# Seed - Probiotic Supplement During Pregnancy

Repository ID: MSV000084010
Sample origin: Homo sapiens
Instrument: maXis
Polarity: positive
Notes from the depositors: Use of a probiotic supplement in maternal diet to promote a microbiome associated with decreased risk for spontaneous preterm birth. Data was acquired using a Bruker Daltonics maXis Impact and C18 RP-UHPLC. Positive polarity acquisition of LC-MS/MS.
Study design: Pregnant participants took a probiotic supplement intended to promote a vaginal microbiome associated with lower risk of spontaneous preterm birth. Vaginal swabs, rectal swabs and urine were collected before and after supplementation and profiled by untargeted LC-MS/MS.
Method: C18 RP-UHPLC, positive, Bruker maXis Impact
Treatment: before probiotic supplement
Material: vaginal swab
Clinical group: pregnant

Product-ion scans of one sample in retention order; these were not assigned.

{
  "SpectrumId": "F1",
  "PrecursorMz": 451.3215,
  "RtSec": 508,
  "mz_values": [147.119, 407.328, 433.324, 449.304, 451.321],
  "intensity_values": [6, 4, 4, 5, 100]
}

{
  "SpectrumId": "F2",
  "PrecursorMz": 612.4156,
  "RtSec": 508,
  "mz_values": [283.269, 301.209, 551.316, 609.335, 609.848, 610.343, 610.405, 612.417],
  "intensity_values": [2, 1, 1, 4, 2, 3, 1, 100]
}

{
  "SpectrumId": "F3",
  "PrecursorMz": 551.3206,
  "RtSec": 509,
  "mz_values": [298.352, 393.193, 421.197, 449.253, 450.249, 451.269, 452.277, 477.251, 478.252, 479.250, 493.241, 495.254, 496.258, 549.302, 551.321],
  "intensity_values": [1, 2, 1, 9, 3, 4, 2, 11, 3, 1, 1, 3, 1, 4, 100]
}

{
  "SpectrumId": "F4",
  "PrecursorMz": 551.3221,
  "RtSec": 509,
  "mz_values": [298.345, 303.116, 349.203, 393.196, 421.186, 449.254, 450.256, 451.270, 477.251, 478.250, 495.262, 496.267, 519.319, 549.308, 551.323],
  "intensity_values": [1, 1, 1, 1, 2, 14, 5, 6, 12, 5, 5, 2, 1, 6, 100]
}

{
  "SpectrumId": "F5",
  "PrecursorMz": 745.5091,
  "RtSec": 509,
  "mz_values": [184.078, 742.471, 743.412, 743.507, 745.512],
  "intensity_values": [2, 3, 2, 5, 100]
}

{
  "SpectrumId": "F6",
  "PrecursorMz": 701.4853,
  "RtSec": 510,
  "mz_values": [184.077, 389.254, 409.266, 699.380, 699.435, 701.485],
  "intensity_values": [1, 1, 1, 1, 1, 100]
}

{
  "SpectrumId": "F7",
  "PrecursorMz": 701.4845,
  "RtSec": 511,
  "mz_values": [184.074, 389.246, 409.267, 496.330, 698.418, 698.475, 699.468, 701.486],
  "intensity_values": [3, 3, 2, 3, 2, 3, 5, 100]
}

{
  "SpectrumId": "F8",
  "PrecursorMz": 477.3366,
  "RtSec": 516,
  "mz_values": [474.326, 475.328, 477.335],
  "intensity_values": [3, 7, 100]
}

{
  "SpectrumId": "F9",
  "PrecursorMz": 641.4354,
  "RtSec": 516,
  "mz_values": [283.262, 325.202, 337.110, 638.415, 639.415, 641.437],
  "intensity_values": [2, 2, 2, 1, 2, 100]
}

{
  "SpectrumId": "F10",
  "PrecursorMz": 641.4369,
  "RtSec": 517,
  "mz_values": [283.266, 337.107, 449.257, 638.384, 639.368, 639.443, 641.437],
  "intensity_values": [1, 1, 1, 1, 1, 1, 100]
}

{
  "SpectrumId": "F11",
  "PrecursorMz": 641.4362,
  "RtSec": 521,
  "mz_values": [283.267, 305.155, 325.195, 337.110, 638.429, 639.369, 641.436],
  "intensity_values": [1, 1, 1, 1, 1, 1, 100]
}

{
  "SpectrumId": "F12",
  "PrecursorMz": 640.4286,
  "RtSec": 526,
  "mz_values": [283.268, 311.302, 325.202, 637.436, 638.605, 640.428],
  "intensity_values": [5, 2, 3, 3, 2, 100]
}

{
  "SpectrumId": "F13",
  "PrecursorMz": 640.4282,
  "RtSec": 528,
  "mz_values": [283.265, 311.295, 325.204, 637.369, 637.446, 640.428],
  "intensity_values": [4, 4, 3, 3, 4, 100]
}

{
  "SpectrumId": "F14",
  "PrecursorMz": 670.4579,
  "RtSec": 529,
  "mz_values": [667.400, 667.475, 667.516, 668.429, 668.514, 670.459],
  "intensity_values": [2, 1, 1, 1, 1, 100]
}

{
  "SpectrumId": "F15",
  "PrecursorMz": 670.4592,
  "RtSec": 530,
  "mz_values": [667.389, 667.456, 667.519, 667.952, 670.459],
  "intensity_values": [1, 1, 1, 1, 100]
}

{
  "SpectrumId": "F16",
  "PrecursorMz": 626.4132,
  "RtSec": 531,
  "mz_values": [477.993, 478.994, 541.010, 623.035, 624.036, 626.412],
  "intensity_values": [3, 3, 12, 100, 27, 26]
}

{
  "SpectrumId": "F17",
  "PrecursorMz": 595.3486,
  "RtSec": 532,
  "mz_values": [381.151, 465.214, 466.222, 493.282, 539.287, 540.294, 592.434, 593.411, 595.349],
  "intensity_values": [2, 4, 1, 1, 13, 4, 2, 1, 100]
}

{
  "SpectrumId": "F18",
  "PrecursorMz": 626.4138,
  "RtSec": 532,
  "mz_values": [478.998, 541.012, 559.025, 623.036, 624.038, 626.413],
  "intensity_values": [3, 11, 4, 100, 27, 22]
}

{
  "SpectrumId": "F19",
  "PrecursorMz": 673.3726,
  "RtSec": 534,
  "mz_values": [407.207, 670.458, 670.960, 671.461, 673.376],
  "intensity_values": [3, 100, 78, 30, 4]
}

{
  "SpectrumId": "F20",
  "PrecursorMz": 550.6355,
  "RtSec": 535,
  "mz_values": [184.893, 249.148, 298.347, 449.251, 477.249, 550.631],
  "intensity_values": [4, 3, 6, 5, 9, 100]
}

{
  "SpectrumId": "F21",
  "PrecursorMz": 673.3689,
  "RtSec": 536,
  "mz_values": [669.448, 669.951, 670.457, 670.958, 671.461, 673.365],
  "intensity_values": [4, 31, 100, 79, 32, 4]
}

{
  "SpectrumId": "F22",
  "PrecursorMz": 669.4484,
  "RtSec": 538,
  "mz_values": [311.294, 666.751, 667.082, 667.415, 667.514, 669.450],
  "intensity_values": [3, 2, 2, 3, 3, 100]
}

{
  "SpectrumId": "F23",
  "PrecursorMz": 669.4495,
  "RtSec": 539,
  "mz_values": [311.296, 337.106, 666.443, 666.498, 666.642, 667.074, 667.438, 667.515, 667.746, 669.449],
  "intensity_values": [5, 2, 2, 2, 2, 2, 3, 4, 2, 100]
}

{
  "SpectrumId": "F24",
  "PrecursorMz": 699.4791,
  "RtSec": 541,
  "mz_values": [117.091, 186.125, 337.109, 349.187, 380.249, 380.749, 389.256, 409.273, 430.286, 438.283, 438.792, 447.293, 467.313, 487.320, 496.334, 496.832, 505.332, 525.352, 526.361, 604.414, 696.450, 697.412, 697.447, 697.491, 697.962, 699.477],
  "intensity_values": [1, 2, 2, 4, 1, 2, 1, 4, 1, 2, 3, 2, 4, 2, 2, 4, 1, 2, 1, 1, 1, 2, 2, 2, 2, 100]
}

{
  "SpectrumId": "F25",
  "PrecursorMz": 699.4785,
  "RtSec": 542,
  "mz_values": [184.075, 311.297, 313.196, 380.248, 380.756, 389.252, 400.263, 409.265, 438.289, 447.291, 448.290, 467.813, 496.331, 554.372, 555.380, 696.470, 697.462, 699.478],
  "intensity_values": [2, 1, 1, 1, 1, 1, 1, 1, 2, 1, 1, 1, 1, 1, 1, 1, 1, 100]
}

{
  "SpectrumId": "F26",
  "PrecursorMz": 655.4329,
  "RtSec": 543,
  "mz_values": [115.079, 337.105, 338.111, 339.112, 632.430, 632.936, 633.447, 652.419, 653.381, 653.440, 653.485, 655.435],
  "intensity_values": [3, 3, 6, 2, 10, 4, 2, 4, 3, 3, 3, 100]
}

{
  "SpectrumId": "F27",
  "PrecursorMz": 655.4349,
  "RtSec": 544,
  "mz_values": [337.102, 338.113, 632.434, 632.928, 653.437, 655.434],
  "intensity_values": [2, 4, 4, 4, 2, 100]
}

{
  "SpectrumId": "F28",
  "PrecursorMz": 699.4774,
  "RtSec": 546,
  "mz_values": [184.076, 313.200, 380.251, 409.268, 438.291, 447.295, 467.311, 699.477],
  "intensity_values": [2, 1, 1, 1, 1, 1, 1, 100]
}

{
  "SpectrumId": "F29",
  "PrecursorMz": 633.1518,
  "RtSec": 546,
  "mz_values": [147.070, 207.033, 223.066, 225.062, 266.999, 268.996, 281.050, 299.067, 301.059, 355.070, 356.071, 357.069, 358.072, 359.065, 630.453, 631.431, 633.151],
  "intensity_values": [1, 1, 2, 1, 1, 1, 1, 1, 1, 2, 2, 1, 1, 1, 1, 1, 100]
}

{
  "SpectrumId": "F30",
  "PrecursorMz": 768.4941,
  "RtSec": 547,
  "mz_values": [765.498, 768.491],
  "intensity_values": [6, 100]
}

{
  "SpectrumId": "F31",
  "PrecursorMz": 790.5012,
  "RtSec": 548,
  "mz_values": [337.109, 447.323, 788.506, 790.508],
  "intensity_values": [4, 4, 5, 100]
}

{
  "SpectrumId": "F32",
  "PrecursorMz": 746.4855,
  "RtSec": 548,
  "mz_values": [744.528, 746.480],
  "intensity_values": [6, 100]
}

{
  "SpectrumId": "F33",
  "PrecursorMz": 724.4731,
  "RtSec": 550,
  "mz_values": [117.094, 187.095, 361.274, 542.491, 593.328, 599.433, 721.508, 722.480, 724.465],
  "intensity_values": [5, 4, 8, 5, 4, 7, 6, 4, 100]
}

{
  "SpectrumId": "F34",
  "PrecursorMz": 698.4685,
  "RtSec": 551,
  "mz_values": [99.082, 117.092, 175.138, 184.075, 331.210, 380.247, 380.746, 389.253, 400.260, 409.269, 409.771, 437.282, 438.287, 438.797, 447.295, 467.310, 467.818, 496.324, 496.829, 525.346, 525.848, 553.372, 583.389, 621.425, 632.949, 640.927, 679.456, 695.461, 698.470],
  "intensity_values": [2, 2, 2, 11, 2, 5, 3, 4, 2, 5, 3, 2, 6, 4, 3, 6, 2, 6, 3, 4, 3, 2, 2, 2, 2, 2, 2, 2, 100]
}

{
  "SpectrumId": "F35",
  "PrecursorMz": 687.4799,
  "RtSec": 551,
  "mz_values": [99.083, 108.087, 115.076, 117.093, 156.096, 173.118, 175.138, 311.185, 387.243, 446.291, 503.326, 505.341, 563.374, 677.436, 684.455, 684.959, 685.456, 685.954],
  "intensity_values": [7, 6, 29, 9, 8, 7, 8, 13, 7, 9, 6, 9, 9, 7, 100, 47, 47, 19]
}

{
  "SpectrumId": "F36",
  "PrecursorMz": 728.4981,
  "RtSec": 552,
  "mz_values": [284.817, 362.280, 706.141, 706.497, 724.460, 724.968, 725.169, 725.474, 725.562, 725.838, 725.971, 726.168, 726.473, 726.526, 728.499],
  "intensity_values": [1, 1, 2, 1, 2, 15, 3, 12, 2, 3, 3, 2, 2, 2, 100]
}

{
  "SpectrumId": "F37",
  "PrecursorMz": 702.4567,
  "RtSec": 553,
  "mz_values": [117.094, 125.004, 184.075, 185.079, 313.200, 331.211, 380.247, 389.252, 409.273, 438.292, 438.787, 467.315, 467.811, 496.330, 525.356, 555.371, 583.387, 698.974, 699.362, 699.475, 699.977, 700.473, 702.456],
  "intensity_values": [5, 3, 100, 5, 3, 3, 6, 4, 4, 4, 5, 4, 4, 5, 3, 3, 3, 30, 3, 54, 37, 10, 80]
}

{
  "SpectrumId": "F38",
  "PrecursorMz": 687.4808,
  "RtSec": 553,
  "mz_values": [87.045, 115.078, 117.094, 661.454, 661.950, 684.454, 684.875, 684.957, 685.459, 685.956],
  "intensity_values": [3, 4, 3, 8, 7, 100, 4, 90, 43, 18]
}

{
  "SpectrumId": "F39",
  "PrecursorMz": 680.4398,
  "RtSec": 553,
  "mz_values": [117.097, 133.089, 337.105, 338.107, 365.140, 366.140, 632.925, 661.441, 661.948, 677.457, 677.936, 678.461, 680.441],
  "intensity_values": [4, 5, 16, 7, 17, 5, 6, 6, 4, 7, 5, 5, 100]
}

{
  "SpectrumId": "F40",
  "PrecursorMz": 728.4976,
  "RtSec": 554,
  "mz_values": [724.826, 724.968, 725.167, 725.488, 725.837, 725.973, 726.155, 726.413, 726.497, 726.577, 726.838, 728.499],
  "intensity_values": [1, 3, 1, 5, 3, 1, 2, 1, 1, 1, 1, 100]
}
